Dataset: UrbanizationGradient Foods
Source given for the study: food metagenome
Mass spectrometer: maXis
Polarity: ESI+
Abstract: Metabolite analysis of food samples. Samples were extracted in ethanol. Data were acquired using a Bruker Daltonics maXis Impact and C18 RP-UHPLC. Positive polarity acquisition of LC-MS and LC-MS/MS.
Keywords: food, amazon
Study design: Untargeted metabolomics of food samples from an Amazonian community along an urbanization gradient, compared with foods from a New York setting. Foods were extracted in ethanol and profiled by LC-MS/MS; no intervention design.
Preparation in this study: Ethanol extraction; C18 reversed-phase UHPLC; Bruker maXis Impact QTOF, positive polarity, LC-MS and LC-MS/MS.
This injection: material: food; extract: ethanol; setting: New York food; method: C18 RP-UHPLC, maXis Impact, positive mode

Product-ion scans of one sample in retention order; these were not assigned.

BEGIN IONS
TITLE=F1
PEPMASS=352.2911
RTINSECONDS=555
86.098 7
98.985 2
125.000 19
184.074 100
185.078 5
256.265 2
264.270 68
265.271 10
END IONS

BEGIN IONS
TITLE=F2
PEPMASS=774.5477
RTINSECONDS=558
86.097 2
125.001 2
146.983 11
184.075 100
185.077 3
195.004 3
385.274 17
386.275 5
390.272 3
573.490 7
595.473 11
596.470 3
631.563 3
719.461 9
720.476 2
END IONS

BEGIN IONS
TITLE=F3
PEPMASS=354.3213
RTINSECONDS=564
82.068 5
86.098 6
125.001 22
184.074 100
185.078 7
256.254 4
264.270 74
265.275 11
END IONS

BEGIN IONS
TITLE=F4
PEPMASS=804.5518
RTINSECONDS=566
86.098 9
95.087 2
146.983 93
164.993 5
184.074 50
185.076 2
263.238 5
465.238 8
466.243 2
502.329 4
599.504 32
600.506 13
601.518 3
621.486 83
622.489 35
623.494 6
745.478 69
746.481 33
747.486 8
804.551 100
END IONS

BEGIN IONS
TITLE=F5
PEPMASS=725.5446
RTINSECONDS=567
107.090 5
121.100 10
131.088 5
133.101 7
184.075 95
203.179 13
266.287 13
267.291 5
269.228 9
279.269 16
284.296 6
306.279 5
313.274 5
330.278 7
361.274 100
362.277 31
363.281 5
364.262 35
438.289 6
542.491 50
543.497 24
551.511 10
583.505 11
584.513 6
666.481 39
667.487 25
668.500 7
723.443 7
END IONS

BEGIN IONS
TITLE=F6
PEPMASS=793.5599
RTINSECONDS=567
86.098 3
125.000 3
146.982 11
184.074 100
185.079 6
599.505 5
600.508 2
621.486 11
622.491 4
651.541 3
745.482 10
746.477 4
782.569 10
783.576 4
END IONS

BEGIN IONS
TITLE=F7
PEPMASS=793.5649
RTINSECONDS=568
146.983 13
184.074 100
185.078 5
599.508 5
621.489 10
622.490 8
651.538 3
745.473 9
746.481 5
782.568 10
783.575 5
END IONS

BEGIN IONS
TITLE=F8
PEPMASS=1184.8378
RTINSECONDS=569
146.984 11
184.074 100
185.077 6
599.503 3
621.484 15
622.488 5
745.476 18
746.487 8
747.486 2
778.531 3
779.534 3
782.568 40
783.574 18
784.584 5
804.550 72
805.553 35
806.557 10
807.567 3
END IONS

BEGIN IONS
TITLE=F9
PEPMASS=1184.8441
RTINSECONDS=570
86.097 4
146.981 10
184.074 100
185.077 4
465.240 2
548.548 2
599.509 3
600.510 2
621.489 15
622.488 6
623.485 2
745.478 15
746.480 10
747.477 3
778.532 3
779.539 2
782.568 43
783.572 20
784.576 5
796.590 2
804.552 74
805.555 34
806.549 9
807.550 2
END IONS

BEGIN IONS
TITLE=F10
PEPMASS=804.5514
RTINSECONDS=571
86.098 7
146.983 97
147.986 3
164.994 5
184.074 17
263.236 5
465.239 7
466.242 2
502.329 3
599.504 33
600.508 14
601.513 3
621.486 85
622.489 35
623.493 7
745.478 70
746.481 30
747.485 8
804.551 100
END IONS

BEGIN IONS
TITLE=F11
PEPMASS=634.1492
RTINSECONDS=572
224.067 10
287.005 7
300.066 8
357.071 11
358.073 7
362.025 8
634.151 100
END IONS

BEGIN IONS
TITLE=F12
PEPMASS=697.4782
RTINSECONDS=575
95.085 11
184.075 100
263.235 8
311.296 6
337.275 12
384.325 45
385.330 7
401.357 14
575.500 7
597.488 5
599.503 69
600.505 28
601.505 10
665.607 11
END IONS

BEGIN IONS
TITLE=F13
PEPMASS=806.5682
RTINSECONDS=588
146.983 17
184.074 100
185.078 6
599.506 6
600.507 2
621.485 14
622.492 6
745.478 12
746.482 6
804.551 18
806.567 11
END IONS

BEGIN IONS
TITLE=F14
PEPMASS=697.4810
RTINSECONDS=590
95.088 10
109.101 8
123.122 3
135.121 3
136.118 3
137.133 4
151.152 3
155.013 7
161.133 4
173.022 4
175.151 3
184.073 12
245.229 7
263.238 17
264.240 6
311.302 4
319.262 3
337.270 18
338.280 5
575.506 4
575.541 3
599.505 100
600.508 35
601.512 5
END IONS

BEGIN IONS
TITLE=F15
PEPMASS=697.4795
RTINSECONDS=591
93.071 3
95.086 12
109.104 4
121.101 3
123.116 6
135.118 4
136.121 3
147.120 3
149.133 5
155.013 5
184.075 14
245.227 6
263.240 10
264.240 3
319.263 3
337.273 21
338.281 5
543.474 4
575.510 8
599.501 100
600.508 44
601.513 7
END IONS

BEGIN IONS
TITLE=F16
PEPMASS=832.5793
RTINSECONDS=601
184.074 43
185.076 3
239.239 5
263.238 4
313.273 3
575.504 100
576.506 27
577.511 4
832.586 5
END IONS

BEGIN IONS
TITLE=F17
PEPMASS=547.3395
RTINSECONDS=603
269.153 100
270.156 19
271.162 3
517.324 2
547.334 3
END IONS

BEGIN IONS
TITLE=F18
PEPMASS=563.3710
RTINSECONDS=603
280.264 6
282.275 5
285.186 7
298.275 9
299.278 5
310.308 9
501.334 100
502.339 40
503.335 6
531.348 69
532.347 29
533.348 6
561.357 42
563.373 17
END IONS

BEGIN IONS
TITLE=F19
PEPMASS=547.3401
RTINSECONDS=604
184.076 9
269.152 100
270.157 19
545.396 5
547.339 10
END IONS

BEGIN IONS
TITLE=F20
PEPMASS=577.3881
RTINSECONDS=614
95.085 3
109.102 3
121.102 2
123.119 3
239.241 3
299.199 49
300.203 6
359.159 2
501.336 100
502.339 35
503.343 5
531.227 2
531.346 70
532.349 26
533.351 5
547.378 6
548.380 2
575.505 15
577.388 20
END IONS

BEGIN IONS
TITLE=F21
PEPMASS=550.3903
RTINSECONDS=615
231.176 76
282.277 18
550.387 100
END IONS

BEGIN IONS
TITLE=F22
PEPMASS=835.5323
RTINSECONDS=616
123.116 3
184.075 41
185.078 3
239.240 4
263.240 5
313.274 4
337.277 2
575.504 100
576.509 47
577.511 10
832.580 2
833.586 2
END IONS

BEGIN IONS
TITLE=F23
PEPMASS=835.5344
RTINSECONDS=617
95.086 2
109.102 3
123.117 2
184.074 39
185.080 2
239.240 4
263.236 5
313.276 5
575.505 100
576.508 44
577.511 8
832.585 3
833.589 2
END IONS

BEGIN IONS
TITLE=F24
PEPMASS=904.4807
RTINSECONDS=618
104.104 3
283.020 6
289.986 3
303.986 9
305.981 100
306.982 18
307.983 4
599.496 3
600.511 2
602.253 5
603.256 3
619.471 2
625.528 3
802.521 2
902.487 3
904.477 59
END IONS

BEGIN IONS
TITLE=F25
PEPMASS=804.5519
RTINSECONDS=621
86.097 6
146.982 51
184.074 100
185.077 8
313.276 6
314.278 2
441.235 2
489.241 3
599.504 18
600.508 7
601.508 2
621.486 78
622.488 36
623.491 7
745.477 65
746.483 34
747.481 9
804.551 80
END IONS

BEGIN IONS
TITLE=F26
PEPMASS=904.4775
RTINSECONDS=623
86.097 3
104.107 3
146.981 2
283.017 3
283.996 2
288.979 2
289.987 3
303.989 6
305.981 100
306.982 17
307.983 5
599.506 2
602.252 8
603.254 4
743.455 2
802.532 2
902.479 5
904.477 53
END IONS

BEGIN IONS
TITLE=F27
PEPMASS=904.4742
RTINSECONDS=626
102.091 2
104.108 4
146.982 2
283.019 4
289.990 3
303.985 10
305.981 100
306.983 18
307.981 5
599.505 2
602.248 6
619.467 3
802.539 4
902.477 5
904.477 58
END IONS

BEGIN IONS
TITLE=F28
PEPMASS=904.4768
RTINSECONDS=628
104.110 3
184.076 2
246.915 2
283.019 3
289.989 2
303.987 7
305.982 100
306.982 16
307.982 4
602.256 8
603.254 3
743.471 3
803.529 2
902.478 3
904.479 53
END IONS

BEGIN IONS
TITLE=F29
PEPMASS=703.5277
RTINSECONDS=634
125.000 4
183.045 3
184.074 100
185.078 5
239.240 2
313.279 2
337.275 5
338.278 3
339.291 2
575.502 9
577.522 29
578.524 10
579.524 3
603.539 2
END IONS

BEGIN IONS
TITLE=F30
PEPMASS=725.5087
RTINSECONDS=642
121.102 5
146.981 4
148.998 100
184.075 7
265.253 6
335.260 4
337.276 18
339.290 8
363.290 16
364.264 4
364.292 6
443.246 4
469.265 7
470.272 5
577.522 21
578.523 8
579.521 5
585.528 5
589.516 5
597.484 13
599.499 44
600.504 15
601.514 12
603.536 30
604.536 5
685.437 8
723.489 11
725.508 61
END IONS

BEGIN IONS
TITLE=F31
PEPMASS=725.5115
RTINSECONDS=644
95.086 8
148.998 100
151.150 5
167.008 5
184.072 8
247.244 5
265.256 10
337.274 21
339.292 8
363.294 25
364.263 5
364.296 5
443.253 5
469.274 8
577.518 24
578.522 11
579.522 8
585.523 11
597.480 9
598.493 6
599.498 49
600.508 19
601.506 7
603.536 27
617.520 5
685.438 13
723.489 6
725.507 66
END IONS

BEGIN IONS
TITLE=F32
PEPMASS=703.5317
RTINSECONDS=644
95.088 4
109.104 4
123.119 4
135.118 4
155.013 5
183.044 8
184.074 100
185.079 9
239.234 9
265.259 4
313.277 6
337.276 7
339.289 4
561.521 6
575.506 14
576.503 6
577.518 88
578.523 29
579.524 5
701.444 12
END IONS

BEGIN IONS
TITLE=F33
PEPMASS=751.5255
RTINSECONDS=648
86.097 5
95.083 6
121.105 6
146.982 49
148.999 100
164.993 5
184.076 36
265.253 5
363.292 7
387.301 6
469.264 9
487.274 7
549.486 25
571.469 41
572.475 9
577.515 5
603.534 18
611.529 7
623.500 10
625.515 40
626.521 18
695.460 31
696.468 6
748.497 16
749.508 22
751.527 50
END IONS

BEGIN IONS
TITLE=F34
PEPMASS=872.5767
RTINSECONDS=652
184.073 6
305.985 4
591.360 4
804.552 10
805.556 4
812.524 10
872.577 100
END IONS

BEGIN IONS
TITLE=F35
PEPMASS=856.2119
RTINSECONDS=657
146.983 8
223.064 8
225.042 5
225.063 6
283.021 39
285.007 9
286.005 6
299.062 16
300.060 6
301.056 10
305.981 39
355.072 23
356.071 18
357.072 19
358.073 12
359.027 15
360.027 8
361.026 6
371.099 6
372.100 9
373.101 11
430.097 8
432.086 6
575.500 15
673.520 5
797.509 5
854.456 20
856.209 100
END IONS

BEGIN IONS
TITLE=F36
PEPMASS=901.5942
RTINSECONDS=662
87.034 2
146.983 3
184.076 7
200.122 3
305.981 17
417.244 3
533.333 3
591.374 2
649.409 4
732.555 4
733.563 2
755.550 2
765.501 3
771.487 3
830.565 4
901.598 100
END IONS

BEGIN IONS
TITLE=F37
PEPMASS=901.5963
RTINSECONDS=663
184.078 7
305.982 16
475.292 3
647.496 3
823.526 3
830.574 3
831.575 3
879.080 3
901.596 100
END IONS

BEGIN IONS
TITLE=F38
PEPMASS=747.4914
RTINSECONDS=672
148.997 26
167.009 6
170.980 5
184.073 21
265.261 5
301.215 6
469.277 10
489.248 4
491.258 6
603.534 19
604.533 4
625.525 16
745.169 4
745.465 10
747.490 100
END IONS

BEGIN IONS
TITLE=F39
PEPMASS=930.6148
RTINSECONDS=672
184.074 4
305.980 5
306.989 2
591.375 3
765.504 3
766.521 2
881.573 3
928.139 5
930.618 100
END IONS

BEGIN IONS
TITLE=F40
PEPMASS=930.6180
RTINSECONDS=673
87.045 2
200.124 3
305.983 5
475.293 2
591.362 2
649.424 4
707.455 4
781.571 2
823.532 2
881.571 2
908.102 2
928.643 3
930.615 100
END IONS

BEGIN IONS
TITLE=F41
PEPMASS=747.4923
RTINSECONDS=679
148.998 24
170.982 8
184.074 20
265.252 6
301.212 17
327.231 6
443.265 5
465.235 8
469.275 11
491.252 9
573.486 6
603.542 15
604.545 5
625.516 14
744.168 4
744.492 7
745.472 14
747.491 100
END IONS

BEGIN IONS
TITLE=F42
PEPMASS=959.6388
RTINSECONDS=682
417.243 4
533.330 4
591.373 4
707.456 5
765.504 4
780.561 3
790.529 5
791.535 6
882.589 4
959.638 100
END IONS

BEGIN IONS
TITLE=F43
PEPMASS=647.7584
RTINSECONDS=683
632.089 6
632.431 10
632.764 9
645.472 7
645.574 7
647.761 100
END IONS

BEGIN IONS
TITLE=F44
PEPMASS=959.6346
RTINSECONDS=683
200.125 3
475.288 5
533.331 4
649.427 3
707.467 3
780.543 3
790.536 6
957.665 4
959.638 100
END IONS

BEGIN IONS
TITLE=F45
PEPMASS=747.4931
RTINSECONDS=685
148.977 4
148.997 15
170.984 4
184.072 8
301.214 11
327.233 5
443.250 6
469.271 8
491.250 5
573.494 5
603.536 14
625.507 7
744.153 5
744.496 4
745.468 10
745.569 4
747.489 100
END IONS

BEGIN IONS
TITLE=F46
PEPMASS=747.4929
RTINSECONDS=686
148.998 18
170.981 4
184.074 10
301.212 7
443.252 5
469.271 12
470.272 5
491.246 4
603.539 14
604.532 7
625.515 8
744.510 5
744.822 4
745.491 10
745.566 4
747.493 100
END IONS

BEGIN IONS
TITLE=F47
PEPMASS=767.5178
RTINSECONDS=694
146.981 4
184.075 19
195.005 9
271.166 13
330.280 3
341.306 6
501.337 52
502.342 14
503.353 4
519.346 29
520.352 6
627.537 19
628.537 11
639.513 3
764.554 3
765.509 5
767.520 100
END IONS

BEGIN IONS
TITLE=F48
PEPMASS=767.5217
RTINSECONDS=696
146.986 5
184.072 33
195.002 11
271.167 11
341.309 5
501.337 61
502.333 18
503.336 4
519.344 32
520.351 13
597.485 4
627.534 14
628.538 10
749.507 4
750.522 3
767.525 100
END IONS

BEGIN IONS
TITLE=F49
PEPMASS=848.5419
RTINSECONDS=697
146.982 29
502.331 3
575.504 10
576.509 5
597.486 28
598.491 13
721.482 37
722.482 21
723.493 8
780.552 100
781.561 36
782.560 15
848.548 3
END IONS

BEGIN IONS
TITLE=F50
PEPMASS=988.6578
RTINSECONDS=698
780.551 11
781.555 9
986.184 5
988.658 100
END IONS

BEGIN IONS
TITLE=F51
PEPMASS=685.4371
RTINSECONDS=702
683.446 3
685.438 100
END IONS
